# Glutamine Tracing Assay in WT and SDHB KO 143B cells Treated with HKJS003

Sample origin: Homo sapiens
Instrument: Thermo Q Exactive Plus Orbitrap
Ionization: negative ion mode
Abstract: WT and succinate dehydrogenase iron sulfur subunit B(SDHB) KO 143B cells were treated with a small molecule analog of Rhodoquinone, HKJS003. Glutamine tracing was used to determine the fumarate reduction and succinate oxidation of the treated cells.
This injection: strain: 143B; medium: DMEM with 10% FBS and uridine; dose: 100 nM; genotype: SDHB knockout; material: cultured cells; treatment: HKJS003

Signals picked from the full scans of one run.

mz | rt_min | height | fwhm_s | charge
116.071 | 8.71 | 1.8e6 | 10 | -
96.968 | 8.71 | 1.5e6 | 18 | -
105.031 | 8.71 | 7.9e5 | 14 | -
154.063 | 8.71 | 7.4e5 | 6 | -
106.062 | 8.71 | 5.6e5 | 8 | -
180.054 | 8.73 | 2.2e6 | 14 | -
105.065 | 8.73 | 1.2e6 | 8 | -
132.041 | 8.73 | 6.1e5 | 8 | -
173.044 | 8.73 | 5.8e5 | 13 | -
151.062 | 8.76 | 1.7e8 | 13 | 1
146.045 | 8.76 | 3.3e7 | 13 | 1
133.051 | 8.76 | 2.1e7 | 14 | -
134.048 | 8.76 | 2.0e7 | 18 | -
147.042 | 8.76 | 2.0e7 | 13 | -
106.068 | 8.76 | 1.7e7 | 13 | -
107.065 | 8.76 | 1.1e7 | 13 | -
175.037 | 8.76 | 9.4e6 | 13 | 1
214.048 | 8.76 | 7.4e6 | 11 | 1
149.055 | 8.76 | 7.4e6 | 13 | -
178.053 | 8.76 | 6.1e6 | 13 | -
89.023 | 8.76 | 4.8e6 | 41 | -
104.034 | 8.76 | 4.7e6 | 11 | -
177.044 | 8.76 | 4.4e6 | 13 | -
150.052 | 8.76 | 4.1e6 | 14 | -
179.057 | 8.76 | 4.0e6 | 14 | -
102.055 | 8.76 | 3.7e6 | 13 | -
179.050 | 8.76 | 3.5e6 | 13 | -
103.052 | 8.76 | 1.8e6 | 10 | 1
130.050 | 8.76 | 1.8e6 | 10 | 1
149.049 | 8.76 | 1.6e6 | 13 | -
78.958 | 8.76 | 1.3e6 | 4 | -
152.065 | 8.76 | 8.8e5 | 13 | -
114.018 | 8.76 | 7.8e5 | 10 | -
75.020 | 8.76 | 5.7e5 | 13 | -
174.040 | 8.78 | 2.9e7 | 14 | 1
106.040 | 8.78 | 1.5e7 | 4 | 1
177.050 | 8.78 | 7.4e6 | 14 | -
107.035 | 8.78 | 7.1e6 | 6 | 1
178.047 | 8.78 | 4.2e6 | 14 | -
145.051 | 8.78 | 3.5e6 | 6 | 1
109.040 | 8.78 | 3.5e6 | 14 | -
83.024 | 8.78 | 2.9e6 | 6 | -
132.056 | 8.78 | 2.8e6 | 31 | -
129.031 | 8.78 | 2.6e6 | 7 | 1
180.060 | 8.78 | 1.9e6 | 14 | -
122.035 | 8.78 | 1.7e6 | 6 | -
131.035 | 8.78 | 1.6e6 | 6 | -
91.029 | 8.78 | 1.6e6 | 6 | -
136.050 | 8.78 | 1.2e6 | 6 | -
157.051 | 8.78 | 1.1e6 | 6 | -
120.056 | 8.78 | 1.1e6 | 7 | -
181.057 | 8.78 | 1.0e6 | 14 | -
121.051 | 8.78 | 1.0e6 | 7 | -
130.040 | 8.78 | 1.0e6 | 6 | -
82.028 | 8.78 | 1.0e6 | 6 | -
171.067 | 8.78 | 9.7e5 | 6 | -
118.040 | 8.78 | 9.7e5 | 7 | -
105.045 | 8.78 | 8.1e5 | 7 | -
82.040 | 8.78 | 7.5e5 | 6 | -
186.078 | 8.78 | 7.4e5 | 7 | -
152.064 | 8.78 | 7.2e5 | 10 | -
108.019 | 8.78 | 7.0e5 | 4 | -
90.008 | 8.78 | 7.0e5 | 6 | -
172.062 | 8.78 | 6.3e5 | 6 | -
123.055 | 8.78 | 6.3e5 | 24 | -
81.044 | 8.78 | 5.9e5 | 7 | -
189.078 | 8.78 | 5.8e5 | 6 | -
93.008 | 8.78 | 5.8e5 | 6 | -
162.066 | 8.78 | 5.2e5 | 23 | -
187.062 | 8.78 | 5.1e5 | 6 | -
95.024 | 8.78 | 4.9e5 | 6 | -
326.112 | 8.78 | 4.8e5 | 10 | -
133.026 | 8.80 | 1.3e6 | 4 | -
131.044 | 8.80 | 9.2e5 | 14 | -
132.041 | 8.80 | 5.3e5 | 6 | -
131.047 | 8.80 | 4.8e5 | 14 | -
96.968 | 8.83 | 1.2e7 | 6 | -
78.958 | 8.83 | 6.2e6 | 6 | -
334.129 | 8.83 | 1.2e6 | 8 | -
137.040 | 8.83 | 1.0e6 | 4 | -
335.126 | 8.83 | 6.2e5 | 8 | 1
174.088 | 8.85 | 2.8e6 | 7 | 1
88.039 | 8.85 | 1.5e6 | 24 | -
131.081 | 8.88 | 3.1e6 | 11 | 1
92.046 | 8.88 | 6.8e5 | 8 | -
96.968 | 8.90 | 1.7e7 | 11 | -
182.058 | 8.90 | 1.3e7 | 14 | 1
78.958 | 8.90 | 8.3e6 | 16 | -
168.042 | 8.90 | 4.8e6 | 14 | 1
228.064 | 8.90 | 4.3e6 | 13 | 1
130.086 | 8.90 | 3.1e6 | 98 | -
122.984 | 8.90 | 1.7e6 | 14 | -
160.061 | 8.90 | 1.1e6 | 10 | 1
80.964 | 8.90 | 5.7e5 | 11 | -
218.035 | 8.90 | 5.5e5 | 13 | -
244.059 | 8.90 | 9.1e6 | 12 | 1
280.036 | 8.90 | 1.0e6 | 9 | 1
95.961 | 8.92 | 1.2e6 | 14 | -
152.011 | 8.92 | 1.2e6 | 13 | -
89.036 | 8.92 | 9.3e5 | 16 | -
90.046 | 8.92 | 5.0e5 | 11 | -
132.029 | 8.95 | 1.2e7 | 10 | 1
135.039 | 8.95 | 7.6e6 | 10 | -
133.026 | 8.95 | 6.5e6 | 10 | 1
136.042 | 8.95 | 5.7e6 | 9 | -
136.036 | 8.95 | 4.8e6 | 10 | -
152.046 | 8.95 | 1.5e6 | 4 | -
91.049 | 8.95 | 1.0e6 | 11 | -
122.035 | 8.95 | 8.1e5 | 10 | -
91.029 | 8.95 | 6.8e5 | 4 | -
116.071 | 8.97 | 1.7e6 | 46 | -
171.006 | 9.02 | 2.1e6 | 11 | 1
121.032 | 9.04 | 6.3e6 | 6 | -
112.039 | 9.04 | 1.9e6 | 10 | -
76.038 | 9.04 | 7.7e5 | 6 | -
426.023 | 9.07 | 1.1e6 | 12 | -
175.024 | 9.07 | 7.5e5 | 10 | -
190.017 | 9.07 | 6.8e5 | 19 | -
87.007 | 9.07 | 6.1e5 | 14 | -
91.029 | 9.07 | 6.0e5 | 7 | -
129.018 | 9.09 | 2.3e6 | 11 | -
119.025 | 9.09 | 7.1e5 | 6 | -
121.032 | 9.11 | 1.7e7 | 6 | -
147.029 | 9.11 | 1.0e7 | 14 | 1
134.035 | 9.11 | 5.1e6 | 14 | -
151.042 | 9.11 | 8.6e5 | 14 | -
150.039 | 9.11 | 7.9e5 | 14 | -
105.037 | 9.11 | 6.3e5 | 11 | -
107.052 | 9.11 | 5.3e5 | 14 | -
103.021 | 9.11 | 5.1e5 | 11 | 1
117.018 | 9.14 | 4.3e6 | 13 | 1
210.028 | 9.14 | 2.9e6 | 11 | 1
76.038 | 9.14 | 1.5e6 | 9 | -
120.028 | 9.14 | 6.5e5 | 11 | -
78.958 | 9.16 | 4.2e6 | 11 | -
606.075 | 9.17 | 2.5e7 | 11 | -
607.074 | 9.17 | 2.1e7 | 11 | 1
302.534 | 9.17 | 1.3e6 | 13 | 1
303.032 | 9.18 | 8.5e5 | 11 | 2
88.039 | 9.18 | 6.2e5 | 107 | -
143.107 | 9.18 | 5.9e5 | 107 | -
80.964 | 9.18 | 5.4e5 | 6 | -
96.968 | 9.23 | 6.9e6 | 10 | -
112.050 | 9.23 | 1.1e6 | 20 | -
168.990 | 9.26 | 5.1e6 | 13 | 1
338.989 | 9.26 | 4.9e6 | 7 | 1
398.956 | 9.28 | 6.2e5 | 9 | 1
268.916 | 9.28 | 5.5e5 | 10 | -
106.040 | 9.30 | 8.3e6 | 33 | 1
105.037 | 9.30 | 6.5e6 | 7 | -
107.035 | 9.30 | 3.8e6 | 13 | 1
145.013 | 9.30 | 2.2e6 | 7 | -
145.051 | 9.30 | 1.8e6 | 13 | -
83.024 | 9.30 | 1.5e6 | 34 | -
131.035 | 9.30 | 1.0e6 | 13 | -
122.035 | 9.30 | 9.3e5 | 13 | -
91.029 | 9.30 | 9.2e5 | 12 | -
92.024 | 9.30 | 8.6e5 | 7 | -
136.051 | 9.30 | 7.6e5 | 13 | -
107.024 | 9.30 | 4.8e5 | 20 | -
149.027 | 9.35 | 6.6e5 | 12 | -
148.023 | 9.35 | 6.5e5 | 13 | -
150.030 | 9.38 | 1.5e7 | 13 | -
101.023 | 9.38 | 1.7e6 | 14 | 1
275.125 | 9.42 | 3.8e6 | 10 | 1
280.142 | 9.42 | 2.0e6 | 10 | 1
78.958 | 9.45 | 1.4e6 | 4 | -
136.023 | 9.47 | 2.6e6 | 4 | -
116.927 | 9.47 | 7.2e5 | 12 | -
194.905 | 9.47 | 5.4e5 | 9 | -
115.002 | 9.50 | 9.4e5 | 6 | -
137.027 | 9.52 | 7.2e6 | 6 | 1
229.012 | 9.52 | 2.4e6 | 18 | 1
132.056 | 9.52 | 1.7e6 | 27 | -
118.013 | 9.52 | 7.7e5 | 6 | -
91.029 | 9.52 | 5.8e5 | 10 | -
326.989 | 9.53 | 6.2e5 | 6 | 1
119.016 | 9.55 | 1.1e6 | 6 | -
106.040 | 9.62 | 8.3e6 | 10 | -
134.017 | 9.62 | 2.0e6 | 7 | -
333.060 | 9.62 | 1.9e6 | 14 | 1
83.024 | 9.62 | 1.2e6 | 4 | -
512.823 | 9.62 | 1.2e6 | 16 | 1
128.034 | 9.62 | 1.1e6 | 29 | 1
334.880 | 9.62 | 9.2e5 | 23 | -
357.000 | 9.62 | 7.3e5 | 18 | 1
96.968 | 9.64 | 7.0e7 | 9 | 1
194.946 | 9.64 | 1.9e7 | 16 | -
176.935 | 9.64 | 1.5e7 | 14 | -
119.016 | 9.64 | 2.4e6 | 9 | -
414.846 | 9.64 | 2.4e6 | 14 | 1
292.924 | 9.64 | 2.2e6 | 19 | -
216.928 | 9.64 | 6.4e5 | 26 | -
390.901 | 9.65 | 5.0e5 | 17 | -
480.983 | 9.65 | 4.8e5 | 11 | -
133.013 | 9.66 | 4.3e7 | 13 | -
78.958 | 9.66 | 3.1e7 | 10 | -
136.023 | 9.66 | 3.0e7 | 13 | -
137.027 | 9.66 | 2.3e7 | 13 | 1
115.003 | 9.66 | 4.9e6 | 13 | 1
221.060 | 9.66 | 4.3e6 | 13 | 1
135.020 | 9.66 | 3.6e6 | 13 | -
259.023 | 9.66 | 3.4e6 | 17 | -
158.924 | 9.66 | 8.7e5 | 16 | -
107.035 | 9.69 | 4.2e6 | 10 | -
118.013 | 9.69 | 3.2e6 | 11 | -
91.029 | 9.69 | 8.9e5 | 7 | -
78.958 | 9.74 | 2.7e7 | 7 | -
168.990 | 9.74 | 9.3e6 | 13 | 1
179.055 | 9.76 | 4.4e6 | 14 | 1
157.122 | 9.76 | 2.2e6 | 141 | -
266.968 | 9.76 | 1.1e6 | 11 | -
338.989 | 9.76 | 8.5e5 | 9 | 1
314.906 | 9.76 | 6.2e5 | 24 | -
80.964 | 9.76 | 5.7e5 | 42 | -
313.116 | 9.81 | 5.2e5 | 9 | -
136.050 | 9.81 | 5.1e5 | 7 | -
107.035 | 9.83 | 3.0e6 | 7 | -
91.029 | 9.83 | 5.5e5 | 6 | -
289.033 | 9.86 | 8.6e5 | 10 | -
254.913 | 9.88 | 7.0e5 | 16 | -
409.146 | 9.88 | 5.0e5 | 33 | 1
178.884 | 9.90 | 8.4e5 | 59 | -
91.029 | 9.90 | 7.1e5 | 6 | -
96.968 | 9.93 | 2.0e7 | 10 | -
78.958 | 9.93 | 8.6e6 | 19 | -
506.988 | 9.93 | 1.3e6 | 13 | -
116.071 | 9.95 | 1.1e6 | 7 | -
527.958 | 9.96 | 9.7e5 | 13 | 1
505.989 | 9.98 | 6.9e6 | 14 | -
508.980 | 9.98 | 1.1e6 | 14 | -
507.982 | 9.98 | 9.6e5 | 13 | -
184.001 | 9.98 | 6.9e5 | 12 | -
426.023 | 9.98 | 4.9e5 | 13 | -
282.020 | 9.98 | 5.2e5 | 13 | 2
565.048 | 10.00 | 2.3e7 | 13 | 1
263.475 | 10.00 | 5.2e5 | 12 | -
402.995 | 10.01 | 2.2e6 | 16 | -
106.040 | 10.03 | 6.8e6 | 19 | -
91.029 | 10.03 | 6.6e5 | 6 | -
136.051 | 10.05 | 5.7e5 | 28 | -
189.051 | 10.10 | 5.3e5 | 14 | 1
196.894 | 10.17 | 3.9e6 | 58 | -
106.040 | 10.19 | 5.7e6 | 17 | -
91.029 | 10.19 | 7.1e5 | 28 | -
157.122 | 10.22 | 1.9e6 | 13 | -
357.000 | 10.22 | 1.1e6 | 12 | 1
259.023 | 10.22 | 8.3e6 | 12 | 1
519.053 | 10.22 | 7.2e5 | 7 | 1
358.948 | 10.27 | 8.5e5 | 12 | -
285.073 | 10.27 | 7.3e5 | 11 | 1
401.061 | 10.27 | 6.2e5 | 11 | 1
303.084 | 10.27 | 2.6e6 | 11 | 1
184.985 | 10.34 | 1.2e6 | 25 | -
274.873 | 10.41 | 5.6e5 | 46 | -
80.964 | 10.41 | 5.0e5 | 13 | -
96.968 | 10.44 | 6.8e6 | 12 | -
168.980 | 10.51 | 6.4e5 | 15 | -
78.958 | 10.53 | 2.5e6 | 32 | -
157.122 | 10.56 | 2.0e6 | 28 | -
116.927 | 10.63 | 3.6e6 | 36 | -
194.905 | 10.65 | 2.6e6 | 33 | -
96.959 | 10.78 | 4.9e6 | 7 | -
617.160 | 10.81 | 1.7e6 | 10 | 1
622.176 | 10.81 | 1.6e6 | 10 | 1
621.179 | 10.81 | 1.2e6 | 11 | -
611.146 | 10.81 | 6.8e5 | 10 | 1
616.162 | 10.82 | 1.8e6 | 11 | -
247.057 | 10.83 | 5.6e5 | 12 | 1
275.018 | 10.85 | 6.4e5 | 22 | 1
96.959 | 10.90 | 2.1e7 | 6 | -
157.122 | 10.90 | 2.1e6 | 7 | -
134.048 | 10.90 | 1.5e6 | 7 | -
174.937 | 10.90 | 5.9e5 | 13 | -
194.927 | 10.92 | 5.2e6 | 10 | -
196.885 | 10.92 | 1.1e6 | 12 | -
98.955 | 10.92 | 9.7e5 | 12 | -
259.840 | 10.93 | 5.7e5 | 8 | -
96.959 | 10.97 | 2.0e7 | 6 | -
482.962 | 10.97 | 4.3e6 | 16 | 1
504.930 | 10.97 | 6.2e5 | 14 | -
195.033 | 11.02 | 3.9e6 | 31 | -
111.008 | 11.02 | 8.6e5 | 20 | 1
173.008 | 11.02 | 7.2e5 | 13 | -
115.021 | 11.02 | 7.0e5 | 19 | -
133.032 | 11.02 | 6.7e5 | 13 | -
129.018 | 11.02 | 4.9e5 | 13 | -
191.019 | 11.04 | 7.3e6 | 33 | 1
194.029 | 11.04 | 2.6e6 | 33 | -
134.048 | 11.04 | 1.5e6 | 19 | -
178.025 | 11.04 | 9.6e5 | 13 | -
96.968 | 11.09 | 3.5e6 | 90 | -
338.989 | 11.14 | 8.4e6 | 16 | 1
106.040 | 11.16 | 8.6e6 | 25 | -
91.029 | 11.16 | 8.9e5 | 55 | -
136.051 | 11.16 | 7.4e5 | 48 | -
157.122 | 11.19 | 2.2e6 | 48 | -
78.958 | 11.29 | 1.4e6 | 10 | -
482.975 | 11.29 | 6.1e5 | 13 | 1
134.048 | 11.36 | 1.3e6 | 6 | -
196.036 | 11.41 | 4.4e6 | 38 | -
134.048 | 11.43 | 1.2e6 | 7 | -
78.958 | 11.46 | 1.2e6 | 17 | -
136.051 | 11.53 | 5.0e5 | 20 | -
134.048 | 11.67 | 1.1e6 | 7 | -
370.021 | 11.70 | 4.9e5 | 35 | -
375.038 | 11.70 | 5.9e5 | 35 | -
106.040 | 11.79 | 7.1e6 | 29 | -
91.029 | 11.79 | 8.4e5 | 13 | -
579.028 | 11.85 | 1.2e6 | 12 | 1
134.048 | 11.94 | 8.9e5 | 10 | -
106.040 | 12.01 | 8.0e6 | 26 | -
136.051 | 12.01 | 7.4e5 | 22 | -
272.884 | 12.08 | 7.7e5 | 279 | -
157.122 | 12.23 | 2.3e6 | 36 | -
106.040 | 12.37 | 8.3e6 | 6 | -
145.097 | 12.40 | 3.3e6 | 20 | 1
302.052 | 12.50 | 3.0e6 | 10 | 1
240.051 | 12.50 | 6.5e5 | 10 | 1
320.063 | 12.52 | 6.7e6 | 10 | 1
106.040 | 12.54 | 9.1e6 | 12 | -
132.056 | 12.54 | 2.2e6 | 72 | -
136.051 | 12.54 | 9.0e5 | 27 | -
153.066 | 12.66 | 9.7e5 | 26 | 1
106.040 | 12.73 | 7.6e6 | 12 | -
173.104 | 12.76 | 1.8e6 | 7 | -
173.104 | 12.83 | 2.7e6 | 4 | -
173.104 | 12.90 | 3.0e6 | 12 | 1
131.081 | 12.90 | 5.1e5 | 20 | -
136.051 | 13.02 | 6.7e5 | 25 | 1
134.894 | 13.19 | 9.4e5 | 13 | -
136.051 | 13.31 | 1.2e6 | 9 | 1
106.040 | 13.38 | 1.0e7 | 16 | -
136.051 | 13.77 | 9.1e5 | 26 | -
106.040 | 13.99 | 8.3e6 | 9 | -
132.056 | 14.04 | 2.5e6 | 44 | -
91.029 | 14.04 | 1.4e6 | 16 | 1
136.051 | 14.04 | 1.3e6 | 16 | 1
171.067 | 14.04 | 8.9e5 | 32 | 1
187.062 | 14.04 | 5.6e5 | 25 | -
136.051 | 14.33 | 1.1e6 | 22 | -
91.029 | 14.33 | 1.1e6 | 29 | -
106.040 | 14.42 | 1.0e7 | 12 | -
106.040 | 14.66 | 7.8e6 | 12 | -
134.894 | 14.71 | 1.1e6 | 6 | -
106.040 | 14.86 | 9.6e6 | 6 | -
136.051 | 14.98 | 1.4e6 | 23 | 1
91.029 | 15.00 | 1.5e6 | 49 | -
106.040 | 15.03 | 1.1e7 | 16 | -
136.051 | 15.17 | 1.1e6 | 9 | -
136.051 | 15.29 | 9.2e5 | 6 | -
136.051 | 15.46 | 9.5e5 | 9 | -
136.051 | 15.58 | 1.0e6 | 6 | -
157.122 | 15.61 | 2.6e6 | 223 | -
136.051 | 15.78 | 1.3e6 | 12 | -
106.040 | 15.80 | 1.0e7 | 13 | -
91.029 | 15.90 | 1.4e6 | 38 | -
136.051 | 15.90 | 1.1e6 | 7 | -
136.051 | 15.97 | 1.4e6 | 4 | -
136.051 | 16.07 | 1.1e6 | 6 | -
157.123 | 16.14 | 2.7e6 | 6 | -
106.040 | 16.21 | 8.6e6 | 7 | -
136.051 | 16.21 | 1.0e6 | 6 | -
157.122 | 16.36 | 2.6e6 | 13 | -
106.040 | 16.43 | 1.0e7 | 7 | -
